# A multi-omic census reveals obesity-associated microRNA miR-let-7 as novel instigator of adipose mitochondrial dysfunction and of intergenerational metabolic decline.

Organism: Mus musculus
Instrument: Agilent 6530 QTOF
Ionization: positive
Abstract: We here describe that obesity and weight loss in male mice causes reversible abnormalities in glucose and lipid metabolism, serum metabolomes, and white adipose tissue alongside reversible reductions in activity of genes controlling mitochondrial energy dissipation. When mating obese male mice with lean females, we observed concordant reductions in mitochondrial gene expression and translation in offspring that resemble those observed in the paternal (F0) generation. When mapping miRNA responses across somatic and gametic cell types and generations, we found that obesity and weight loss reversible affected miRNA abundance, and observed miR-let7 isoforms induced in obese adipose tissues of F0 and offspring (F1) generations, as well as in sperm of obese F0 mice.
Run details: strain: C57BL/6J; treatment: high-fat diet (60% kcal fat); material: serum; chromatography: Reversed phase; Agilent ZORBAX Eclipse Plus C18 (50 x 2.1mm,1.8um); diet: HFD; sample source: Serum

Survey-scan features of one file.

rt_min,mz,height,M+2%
7.77,767.514,7.8e2,-
7.78,340.356,2.0e3,-
7.78,122.093,1.1e3,-
7.78,766.530,9.9e2,-
7.78,383.204,7.6e2,-
7.78,391.282,1.1e3,-
7.78,685.427,9.1e2,-
7.78,644.488,8.2e2,-
7.79,182.188,1.1e3,-
7.79,422.319,1.9e3,-
7.79,227.124,1.5e3,-
7.80,342.369,1.5e3,-
7.80,766.518,1.1e3,-
7.80,363.172,8.0e2,-
7.80,383.200,7.8e2,-
7.80,150.027,7.4e2,-
7.81,122.052,2.1e3,-
7.82,556.441,1.4e3,-
7.82,145.983,1.3e3,-
7.82,430.909,1.1e3,-
7.82,458.269,1.6e3,-
7.82,114.069,9.0e2,-
7.82,257.301,8.5e2,-
7.82,107.965,8.0e2,-
7.83,276.167,1.1e3,-
7.83,997.694,7.1e2,-
7.83,406.200,1.5e3,-
7.83,722.506,1.2e3,-
7.83,59.060,8.8e2,-
7.83,195.125,8.0e2,-
7.83,459.275,8.0e2,-
7.84,468.387,2.2e3,-
7.84,227.122,1.6e3,-
7.84,485.188,9.8e2,-
7.84,600.458,8.9e2,-
7.84,424.359,2.8e3,-
7.84,226.949,2.6e3,-
7.84,336.308,1.4e3,-
7.84,391.277,8.7e2,-
7.84,474.335,7.1e2,-
7.85,386.291,7.5e2,-
7.85,293.177,3.6e3,-
7.85,380.337,3.0e3,-
7.85,341.267,1.7e3,-
7.85,923.003,1.0e3,-
7.85,776.568,7.0e2,-
7.86,443.300,1.8e3,-
7.86,100.155,1.1e3,-
7.86,103.130,9.1e2,-
7.86,130.158,4.3e3,-
7.86,424.364,2.1e3,-
7.86,227.125,1.5e3,-
7.86,216.925,7.6e2,-
7.86,405.297,7.6e2,-
7.86,304.297,7.3e2,-
7.87,943.984,1.9e3,-
7.87,436.192,1.3e3,-
7.87,425.358,1.1e3,-
7.87,294.940,9.3e2,-
7.88,226.953,2.6e3,-
7.88,143.032,2.5e3,-
7.88,468.394,2.0e3,-
7.88,663.456,1.2e3,-
7.88,363.315,1.1e3,-
7.88,294.177,1.0e3,-
7.88,391.284,9.2e2,-
7.88,135.002,7.5e2,-
7.88,178.122,6.9e2,-
7.88,473.343,1.1e3,-
7.88,229.272,1.0e3,-
7.88,383.204,7.4e2,-
7.89,228.268,3.6e3,-
7.89,688.518,1.7e3,-
7.89,147.982,9.6e2,-
7.89,319.280,7.3e2,-
7.89,385.287,3.3e3,-
7.89,429.314,2.6e3,-
7.89,424.360,2.6e3,-
7.89,443.309,1.8e3,-
7.89,406.203,1.7e3,-
7.89,363.308,1.3e3,-
7.89,145.077,1.0e3,-
7.89,417.291,1.0e3,-
7.90,480.234,1.0e3,-
7.90,430.910,8.0e2,-
7.90,413.237,1.3e3,-
7.90,391.269,1.1e3,-
7.90,319.286,6.9e2,-
7.91,644.486,2.4e3,-
7.91,342.369,1.3e3,-
7.91,261.131,1.0e3,-
7.91,501.168,7.9e2,-
7.91,298.346,7.2e2,-
7.91,471.275,7.0e2,-
7.92,455.299,1.0e3,-
7.92,678.467,7.1e2,-
7.93,273.222,2.2e3,-
7.93,600.461,2.7e3,-
7.93,340.352,1.6e3,-
7.93,362.924,7.9e2,-
